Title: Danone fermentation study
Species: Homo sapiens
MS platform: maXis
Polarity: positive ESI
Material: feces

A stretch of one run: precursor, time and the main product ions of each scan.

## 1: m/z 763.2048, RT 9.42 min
# LARGE (25-100%)
87.0437; 101.0698; 117.0913; 175.1308; 467.3118; 763.2124
# SMALL (0-25%)
99.0789; 186.1252; 233.1753; 247.8336; 313.1959; 389.2478; 447.2936; 554.3733; 563.3802; 679.4568; 737.4954; 761.5521

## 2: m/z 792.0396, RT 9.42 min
# LARGE (25-100%)
115.0737; 157.1241; 768.5269; 789.0520; 789.5490; 790.0579; 792.0280
# SMALL (0-25%)
95.0856; 99.0787; 206.1360; 215.1644; 235.1657; 621.4411; 739.5165; 748.4729; 764.1988; 788.6086; 790.5042

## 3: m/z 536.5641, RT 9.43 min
# LARGE (25-100%)
282.2771; 284.2945
# SMALL (0-25%)
116.0030; 121.1490; 131.0841; 148.1183; 153.1639; 190.9010; 262.3065; 281.2957; 283.2823; 285.2982; 299.3051; 300.3033; 337.1220; 433.1590; 480.5109; 533.3080

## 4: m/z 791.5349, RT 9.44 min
# LARGE (25-100%)
789.0562; 789.5613; 791.5369
# SMALL (0-25%)
99.0797; 157.1273; 175.1345; 215.1629; 264.1791; 291.2163; 311.2913; 371.2354; 764.8588; 768.5361; 769.0351; 788.1185; 788.5429; 788.6041; 789.6526

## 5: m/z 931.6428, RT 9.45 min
# LARGE (25-100%)
931.6443
# SMALL (0-25%)
101.0705; 117.0898; 175.1329; 244.1603; 447.2955; 467.3218; 505.3338; 506.3356; 621.4196; 927.6235; 927.6774; 928.1454; 928.6409; 929.1522; 929.5868; 929.6658; 930.1014

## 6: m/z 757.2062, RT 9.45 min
# LARGE (25-100%)
99.0808; 101.0951; 117.0916; 157.1232; 175.1319; 233.1758; 247.8296; 380.2455; 389.2465; 438.2859; 438.7880; 447.2934; 496.3325; 505.3428; 525.3472; 554.3734; 563.3737; 737.4965

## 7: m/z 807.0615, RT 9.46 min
# LARGE (25-100%)
804.0765; 807.0569
# SMALL (0-25%)
87.0441; 117.0918; 121.0992; 157.1234; 233.1761; 293.1931; 337.1130; 368.9075; 549.4323; 719.4845; 727.4987; 803.1956; 803.6182; 804.5792; 805.0814; 805.5177

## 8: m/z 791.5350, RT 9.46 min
# LARGE (25-100%)
157.1216; 791.5355
# SMALL (0-25%)
81.0318; 87.0421; 99.0828; 117.0890; 204.1550; 205.1163; 264.1797; 311.2923; 446.2389; 447.3280; 747.5045; 769.0302; 787.5473; 788.8749; 789.0605; 789.5502

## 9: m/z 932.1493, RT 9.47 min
# LARGE (25-100%)
930.6347; 932.1489
# SMALL (0-25%)
87.0443; 117.0901; 175.1314; 233.1744; 505.3356; 563.3744; 564.3856; 621.4175; 737.4970; 911.6361; 928.1555; 928.6974; 929.1717; 929.3589; 929.6779; 930.1720

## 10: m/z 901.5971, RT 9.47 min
# LARGE (25-100%)
899.6221; 901.5997
# SMALL (0-25%)
81.0306; 87.0444; 115.0769; 117.0926; 175.1367; 233.1764; 287.6862; 389.2482; 447.3003; 621.4256; 679.4644; 878.6020; 879.0960; 879.6088; 899.1213; 899.9502

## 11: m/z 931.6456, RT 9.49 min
# LARGE (25-100%)
931.6456
# SMALL (0-25%)
87.0432; 99.0813; 115.0763; 117.0884; 175.1322; 244.1687; 503.3298; 505.3415; 621.4245; 679.4606; 737.4970; 853.5879; 911.6249; 928.1739; 928.6697; 929.1700; 929.6702

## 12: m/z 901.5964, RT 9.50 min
# LARGE (25-100%)
901.5988
# SMALL (0-25%)
81.0319; 87.0441; 145.0870; 175.1324; 229.1463; 457.2798; 475.2870; 591.3630; 707.4418; 878.5953; 879.0999; 879.6010; 880.0961; 897.6355; 898.1530; 899.1276; 899.6228

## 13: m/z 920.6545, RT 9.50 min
# LARGE (25-100%)
99.0795; 115.0757; 117.0918; 175.1333; 186.1222; 215.1414; 233.1765; 244.1658; 273.1929; 302.2090; 563.3748; 677.9780; 679.4501; 789.9879; 916.6207; 917.1259; 917.6331; 918.1464

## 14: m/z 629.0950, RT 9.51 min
# LARGE (25-100%)
629.0951
# SMALL (0-25%)
81.0312; 117.0903; 157.1225; 175.1308; 186.1257; 215.1468; 244.1674; 247.8293; 267.1774; 286.8592; 302.2022; 325.2186; 409.2667; 563.3789; 621.4232; 627.4183; 627.4894

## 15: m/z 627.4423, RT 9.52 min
# LARGE (25-100%)
81.0302; 101.0956; 117.0902; 175.1346; 186.1245; 190.9026; 233.1718; 244.1631; 247.8294; 267.1787; 273.1875; 302.2045; 305.8744; 380.2436; 409.2601; 447.2927; 505.3268; 563.3738

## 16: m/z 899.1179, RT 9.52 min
# LARGE (25-100%)
87.0440; 878.5912; 879.0996; 879.6036; 899.1174
# SMALL (0-25%)
101.0933; 117.0927; 157.1220; 203.1265; 849.5620; 850.0829; 880.1071; 880.6180; 895.6040; 895.6777; 895.7134; 896.6545; 897.1400

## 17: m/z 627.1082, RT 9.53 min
# LARGE (25-100%)
99.0784; 117.0907; 157.1029; 186.1248; 215.1448; 228.8203; 233.1759; 244.1615; 267.1782; 273.1892; 389.2501; 409.2653; 438.7916; 447.2912; 505.3360; 563.3734; 621.4197; 621.7611

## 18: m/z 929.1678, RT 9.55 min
# LARGE (25-100%)
563.3783; 621.4154; 929.1634
# SMALL (0-25%)
99.0797; 117.0900; 175.1323; 233.1717; 389.2524; 447.2914; 505.3336; 679.4575; 737.5040; 738.5093; 795.5354; 853.5881; 911.6304; 926.6982; 927.1923

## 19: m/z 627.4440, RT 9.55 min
# LARGE (25-100%)
117.0894; 157.1254; 186.1230; 215.1430; 233.1715; 244.1655; 247.8313; 267.1803; 286.8641; 302.2102; 325.2193; 331.2171; 351.2242; 389.2517; 447.2949; 505.3320; 563.3784; 621.4196

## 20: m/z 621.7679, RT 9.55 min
# LARGE (25-100%)
117.0905; 157.1029; 175.1313; 186.1244; 215.1450; 233.1741; 247.8305; 267.1766; 273.1876; 302.2144; 389.2530; 438.2855; 447.2947; 467.3123; 563.3740; 619.3664; 619.4139; 619.4451

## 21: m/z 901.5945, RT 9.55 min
# LARGE (25-100%)
899.6212; 901.6008
# SMALL (0-25%)
81.0306; 87.0432; 145.0841; 157.1250; 258.1676; 707.4503; 736.5724; 849.5671; 878.5965; 879.1031; 879.6051; 897.6847; 899.1281; 899.2714; 899.5215; 899.9560

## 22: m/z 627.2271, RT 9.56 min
# LARGE (25-100%)
81.0464; 117.1122; 157.1348; 175.1652; 186.1598; 215.1840; 244.2122; 247.8774; 248.2119; 267.2280; 273.2332; 325.2794; 389.3222; 409.3422; 447.3834; 467.4026; 505.4307; 621.5359

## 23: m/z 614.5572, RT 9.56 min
# LARGE (25-100%)
81.0468; 99.0985; 101.1140; 108.1052; 117.1124; 137.1339; 157.1504; 166.1610; 175.1658; 185.1517; 195.1851; 195.8431; 215.1898; 233.2200; 331.2688; 389.3253; 447.3779; 611.5091

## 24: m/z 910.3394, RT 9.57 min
# LARGE (25-100%)
87.0602; 99.0993; 101.1131; 115.0952; 117.1129; 175.1655; 204.1913; 233.2169; 262.2478; 291.2714
# SMALL (0-25%)
108.1071; 157.1502; 195.1893; 217.2237; 262.7495; 320.3060; 367.3496; 599.5496

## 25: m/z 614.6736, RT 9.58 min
# LARGE (25-100%)
81.0638; 87.0757; 99.1189; 101.1333; 108.1257; 117.1345; 137.1542; 157.1823; 166.1904; 175.1995; 186.1945; 215.2277; 233.2657; 244.2611; 505.5336; 563.5885; 611.6207; 612.6379

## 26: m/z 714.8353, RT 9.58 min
# LARGE (25-100%)
414.4566
# SMALL (0-25%)
121.1475; 149.1922; 161.1947; 175.2098; 201.2415; 215.2590; 297.3253; 318.3208; 321.3823; 339.3925; 340.4067; 415.4571; 696.8104; 710.8779; 712.7325; 712.8676; 714.8346

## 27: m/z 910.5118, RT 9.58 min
# LARGE (25-100%)
101.1336; 115.1187; 117.1353; 175.1999; 233.2632; 262.2938; 291.3239
# SMALL (0-25%)
87.0769; 108.1270; 118.1380; 157.1816; 159.1976; 176.2060; 233.7666; 320.3566; 407.4525; 417.4040; 599.6603

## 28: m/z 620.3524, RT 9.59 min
# LARGE (25-100%)
81.0615; 99.1175; 117.1343; 157.1822; 175.1997; 186.1940; 215.2260; 244.2566; 247.9251; 380.3937; 380.8950; 389.3972; 409.4209; 409.9222; 438.4481; 447.4646; 467.4855; 505.5279

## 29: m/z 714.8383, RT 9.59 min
# LARGE (25-100%)
414.4569
# SMALL (0-25%)
115.1226; 117.1351; 145.1574; 159.1779; 211.2271; 255.2694; 297.3677; 339.3979; 415.4310; 415.4599; 710.8539; 711.7997; 712.0789; 712.7373

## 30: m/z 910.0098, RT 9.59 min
# LARGE (25-100%)
87.0777; 99.1177; 101.1352; 117.1337; 137.1571; 157.1805; 175.1981; 204.2331; 233.2621; 262.2928; 291.3259
# SMALL (0-25%)
115.1183; 159.1987; 244.2610; 291.8282; 320.3552; 407.4549; 541.5980

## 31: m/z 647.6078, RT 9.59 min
# LARGE (25-100%)
337.2326
# SMALL (0-25%)
117.1353; 338.2352; 645.7161; 647.6151

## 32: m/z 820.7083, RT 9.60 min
# LARGE (25-100%)
820.7094
# SMALL (0-25%)
99.0991; 175.1642; 264.2319; 320.3143; 763.3521; 764.2323; 764.3404; 764.6735; 765.3609; 797.7008; 798.2112; 816.2251; 816.7274; 816.8389; 817.7149; 818.2335; 818.7304

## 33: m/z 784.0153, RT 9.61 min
# LARGE (25-100%)
87.0599; 781.3591; 782.0172; 782.3720; 784.0236
# SMALL (0-25%)
99.0969; 117.1161; 157.1532; 363.9808; 364.3062; 438.3708; 467.3920; 611.5309; 735.6233; 777.6978; 780.3879; 781.6843; 781.7307

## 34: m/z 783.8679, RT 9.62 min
# LARGE (25-100%)
781.8756; 783.8757
# SMALL (0-25%)
87.0419; 157.0997; 215.1450; 313.2095; 343.8961; 344.8983; 402.9390; 525.3516; 564.3768; 621.4189; 679.4537; 737.5050; 780.2243; 781.1997; 781.5486; 782.2179

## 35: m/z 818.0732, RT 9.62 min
# LARGE (25-100%)
535.2775; 536.2784; 764.5225; 764.8599; 814.5386; 815.0435; 815.5616; 816.0565; 816.5626; 818.0690
# SMALL (0-25%)
87.0436; 157.1207; 203.1243; 353.2317; 764.1910; 797.5536; 798.0401; 815.6878

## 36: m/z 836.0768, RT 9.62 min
# LARGE (25-100%)
833.6514; 836.0794
# SMALL (0-25%)
81.0314; 101.0697; 101.0954; 117.0924; 337.1009; 389.2398; 467.8085; 525.3539; 671.4750; 756.5158; 757.5117; 783.5271; 784.1841; 833.5825; 834.0993; 834.5599

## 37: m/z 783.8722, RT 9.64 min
# LARGE (25-100%)
781.8857; 783.8687
# SMALL (0-25%)
87.0445; 115.0767; 117.0890; 157.1235; 175.1328; 203.1267; 235.1659; 302.2100; 325.2177; 438.2955; 679.4471; 780.2119; 780.8959; 781.2068; 781.5325; 782.2230

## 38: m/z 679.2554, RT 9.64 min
# LARGE (25-100%)
337.1053; 365.1354; 366.1376
# SMALL (0-25%)
338.1087; 677.4102

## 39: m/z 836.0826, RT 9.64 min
# LARGE (25-100%)
836.0835
# SMALL (0-25%)
99.0795; 101.0926; 117.0906; 157.1209; 175.1264; 186.1222; 302.2108; 389.2491; 679.4576; 783.1982; 783.5337; 783.9067; 833.0923; 833.5989; 833.6378; 834.1063; 834.5682

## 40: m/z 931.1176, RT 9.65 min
# LARGE (25-100%)
928.1461; 928.6423; 929.1652; 931.1213
# SMALL (0-25%)
87.0426; 389.2524; 447.2986; 505.3307; 563.3763; 621.4161; 622.4174; 679.4628; 680.4640; 737.5087; 795.5382; 853.5845; 907.6149; 908.1118

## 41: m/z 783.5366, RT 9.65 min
# LARGE (25-100%)
783.5387
# SMALL (0-25%)
87.0430; 117.0941; 175.1302; 369.9267; 409.2655; 438.2955; 496.3356; 525.3544; 563.3705; 603.4096; 700.4932; 762.5272; 779.8968; 780.2151; 781.2101; 781.5344; 781.8846

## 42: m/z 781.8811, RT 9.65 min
# LARGE (25-100%)
81.0322; 87.0440; 115.0746; 117.0890; 258.1601; 364.2503; 447.2919; 524.8442; 525.3509; 525.8707; 679.4645; 698.9547; 778.5414; 778.6041; 779.5135; 779.8965; 780.2254; 781.8878

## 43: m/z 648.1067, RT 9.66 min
# LARGE (25-100%)
337.1047; 648.1056
# SMALL (0-25%)
117.0902; 254.9519; 338.1055; 646.4478

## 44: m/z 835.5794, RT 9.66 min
# LARGE (25-100%)
835.5775
# SMALL (0-25%)
87.0426; 99.0801; 101.0927; 115.0734; 117.0928; 157.1219; 175.1319; 190.9014; 663.5181; 664.5268; 783.1933; 783.5357; 783.8628; 784.5692; 795.5414; 833.1020; 833.6044

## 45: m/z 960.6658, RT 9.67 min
# LARGE (25-100%)
960.6658
# SMALL (0-25%)
99.0799; 115.0742; 159.1378; 233.1782; 311.2281; 337.1036; 371.2367; 679.4575; 911.6215; 930.6214; 931.1237; 957.1761; 957.3116; 957.5121; 957.6879; 958.1947; 958.6862

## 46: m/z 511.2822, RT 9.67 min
# LARGE (25-100%)
142.9390; 254.2482; 282.2800; 509.5043
# SMALL (0-25%)
133.0877; 160.9442; 226.2148; 253.2602; 255.2547; 271.2734; 281.2907; 283.2809; 299.3059; 300.3070; 310.3175; 508.5819; 509.2544; 511.2769

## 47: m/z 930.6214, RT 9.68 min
# LARGE (25-100%)
928.1428; 928.6465; 930.6212
# SMALL (0-25%)
87.0444; 117.0923; 175.1315; 203.1313; 447.2964; 505.3278; 621.4147; 679.4648; 737.5026; 738.4952; 795.5443; 907.6161; 908.1163; 908.6234; 927.7006

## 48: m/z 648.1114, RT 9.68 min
# LARGE (25-100%)
337.1047; 648.1093
# SMALL (0-25%)
117.0903; 338.1103; 646.4255

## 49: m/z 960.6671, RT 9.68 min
# LARGE (25-100%)
960.6658
# SMALL (0-25%)
81.0306; 87.0431; 115.0752; 233.1783; 337.1046; 447.2890; 503.3242; 679.4540; 737.5024; 932.1643; 956.7032; 957.1650; 957.6078; 957.6677; 958.1877; 958.6879; 959.1315

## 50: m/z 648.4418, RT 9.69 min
# LARGE (25-100%)
337.1033; 648.4440
# SMALL (0-25%)
117.0907; 186.1248; 267.1790; 338.1076; 447.2932

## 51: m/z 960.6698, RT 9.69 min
# LARGE (25-100%)
960.6641
# SMALL (0-25%)
175.1348; 244.1631; 291.2157; 505.3345; 563.3802; 621.4240; 679.4535; 735.5019; 793.5123; 795.5333; 854.5883; 872.5748; 957.1862; 957.6519; 958.1931; 958.6990; 959.1099

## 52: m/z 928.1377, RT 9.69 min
# LARGE (25-100%)
87.0449; 907.6128; 908.1179; 925.6648; 928.1424
# SMALL (0-25%)
115.0734; 117.0903; 157.1200; 203.1278; 389.2520; 447.2894; 505.3342; 737.5029; 881.5844; 908.6220; 909.1496; 920.6601; 926.1732

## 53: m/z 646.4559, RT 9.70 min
# LARGE (25-100%)
117.0917; 267.1746; 337.1056
# SMALL (0-25%)
81.0314; 186.1251; 215.1411; 247.1556; 247.8285; 254.9624; 273.1858; 286.8592; 344.8983; 363.9190; 389.2491; 438.2949; 621.4259; 643.4971; 646.4544

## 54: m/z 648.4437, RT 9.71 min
# LARGE (25-100%)
337.1053; 648.4443
# SMALL (0-25%)
81.0308; 117.0915; 247.8293; 267.1791; 302.2133; 325.2181; 338.1057; 380.2467; 505.3349; 563.3785; 646.4232; 646.4521

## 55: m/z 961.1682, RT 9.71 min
# LARGE (25-100%)
961.1674
# SMALL (0-25%)
87.0410; 101.0993; 117.0933; 175.1368; 233.1767; 505.3367; 563.3715; 621.4224; 677.4500; 679.4666; 737.4984; 853.5837; 957.6646; 958.1951; 958.6940; 959.1942; 959.6595

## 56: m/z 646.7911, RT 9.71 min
# LARGE (25-100%)
117.0907; 337.1035
# SMALL (0-25%)
81.0308; 101.0959; 175.1319; 186.1255; 215.1485; 247.8344; 267.1798; 305.8675; 337.0663; 389.2526; 409.2701; 447.2903; 496.3242; 505.3324; 621.4194; 646.7836

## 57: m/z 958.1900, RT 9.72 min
# LARGE (25-100%)
958.1884
# SMALL (0-25%)
99.0793; 117.0896; 447.2922; 505.3403; 563.3796; 621.4168; 661.4467; 679.4623; 680.4673; 737.5024; 795.5423; 853.5734; 854.5826; 911.6196; 912.6469; 955.7200; 956.2182

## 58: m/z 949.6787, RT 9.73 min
# LARGE (25-100%)
117.0891; 233.1729; 244.1642; 945.6391; 946.1476; 946.6440; 947.1460
# SMALL (0-25%)
87.0435; 101.0956; 157.1210; 175.1349; 215.1471; 273.1866; 302.2046; 505.3344; 738.5117; 795.5463; 853.5818

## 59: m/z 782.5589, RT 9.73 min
# LARGE (25-100%)
81.0317; 87.0454; 117.0899; 157.1216; 215.1506; 233.1797; 363.9215; 409.2599; 429.2765; 447.2936; 563.3777; 603.4124; 621.4248; 679.4655; 778.5457; 780.2097; 780.5649; 782.5555

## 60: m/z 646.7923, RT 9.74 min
# LARGE (25-100%)
117.0904; 337.1039
# SMALL (0-25%)
99.0800; 175.1327; 186.1248; 233.1743; 267.1771; 273.1877; 302.2095; 305.8713; 325.2242; 331.2307; 447.2882; 505.3299; 563.3734; 621.4174; 641.4440; 646.7927

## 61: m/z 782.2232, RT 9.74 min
# LARGE (25-100%)
87.0438; 99.0795; 117.0899; 175.1313; 186.1224; 325.2205; 389.2495; 438.2879; 447.2906; 496.3269; 563.3734; 737.4988; 738.5100; 763.0117; 779.5095; 779.5522; 779.8921; 782.2245

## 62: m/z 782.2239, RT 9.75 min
# LARGE (25-100%)
87.0438; 115.0731; 117.0922; 175.1317; 389.2547; 429.2806; 438.2905; 445.2777; 447.2862; 467.3116; 505.3267; 554.3743; 641.4323; 679.4672; 737.5013; 779.5305; 780.2484; 782.2199

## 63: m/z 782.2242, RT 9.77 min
# LARGE (25-100%)
87.0442; 117.0903; 175.1351; 233.1757; 380.2438; 409.2622; 438.2911; 447.2964; 467.3098; 496.3293; 554.3690; 621.4229; 782.2197
# SMALL (0-25%)
505.3331; 525.3585; 612.4164; 737.5114; 779.5496

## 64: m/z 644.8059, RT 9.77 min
# LARGE (25-100%)
81.0314; 117.0903; 157.1027; 175.1336; 215.1466; 247.8301; 248.1661; 302.2052; 305.8741; 306.2076; 380.2506; 389.2516; 409.2666; 438.7919; 447.2897; 467.3081; 505.3362; 563.3755

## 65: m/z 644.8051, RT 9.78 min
# LARGE (25-100%)
99.0811; 117.0897; 186.1221; 215.1448; 244.1653; 247.8303; 267.1764; 305.8724; 380.2496; 389.2508; 409.2682; 438.2851; 447.2900; 467.3110; 467.8097; 505.3327; 563.3772; 621.4225

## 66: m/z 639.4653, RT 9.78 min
# LARGE (25-100%)
81.0312; 117.0899; 175.1353; 186.1236; 247.8291; 248.1631; 267.1778; 380.2475; 389.2494; 409.2678; 409.7716; 438.2880; 447.2944; 496.3310; 505.3395; 525.3575; 563.3777; 621.4167

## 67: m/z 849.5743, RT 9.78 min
# LARGE (25-100%)
847.6058; 849.5800
# SMALL (0-25%)
142.9356; 337.1040; 533.3338; 805.5299; 808.0002; 827.0719; 827.5920; 828.0815; 829.5693; 845.0760; 845.5761; 846.0802; 846.5765; 847.1044; 847.2054; 847.6835

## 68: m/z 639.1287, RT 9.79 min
# LARGE (25-100%)
81.0320; 117.0907; 175.1340; 186.1234; 244.1695; 247.8283; 248.1657; 267.1765; 273.1877; 302.2077; 380.2505; 409.2682; 438.2853; 447.2910; 467.3051; 496.3309
# SMALL (0-25%)
99.0794; 215.1454

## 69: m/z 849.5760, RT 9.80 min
# LARGE (25-100%)
847.6013; 849.5754
# SMALL (0-25%)
87.0407; 99.0822; 679.5268; 795.5424; 805.5132; 807.9952; 826.5677; 827.0691; 828.5753; 845.0801; 845.6042; 846.5788; 847.0896; 847.1977; 847.6668; 848.0102

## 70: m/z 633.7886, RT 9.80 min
# LARGE (25-100%)
81.0319; 87.0448; 99.0790; 108.0861; 117.0894; 166.1276; 175.1327; 186.1312; 215.1511; 233.1743; 244.1645; 273.1932; 389.2512; 447.2906; 505.3333; 563.3845; 631.4037; 631.4951

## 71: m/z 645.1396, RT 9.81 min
# LARGE (25-100%)
81.0311; 99.0801; 117.0912; 175.1323; 186.1244; 215.1475; 247.8306; 267.1772; 273.1877; 305.8745; 389.2490; 409.2658; 438.2909; 447.2933; 467.3105; 505.3315; 563.3758; 621.4207

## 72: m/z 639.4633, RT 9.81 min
# LARGE (25-100%)
81.0302; 99.0808; 117.0908; 157.1209; 175.1348; 186.1233; 215.1452; 247.8314; 248.1653; 267.1779; 273.1905; 351.2255; 380.2479; 389.2496; 409.2648; 438.2889; 447.2925; 467.3091

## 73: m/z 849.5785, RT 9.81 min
# LARGE (25-100%)
847.5977; 849.5726
# SMALL (0-25%)
117.0919; 131.0389; 142.9382; 155.0595; 157.1214; 215.1580; 337.1144; 679.5294; 763.0052; 805.5309; 827.0714; 828.0859; 845.5846; 846.0765; 846.6003; 847.0998

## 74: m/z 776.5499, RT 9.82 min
# LARGE (25-100%)
81.0316; 87.0452; 99.0803; 115.0755; 117.0916; 175.1333; 233.1726; 244.1690; 267.1721; 305.8725; 306.2118; 363.9153; 389.2527; 438.2864; 447.2972; 467.3147; 525.3559; 679.4523
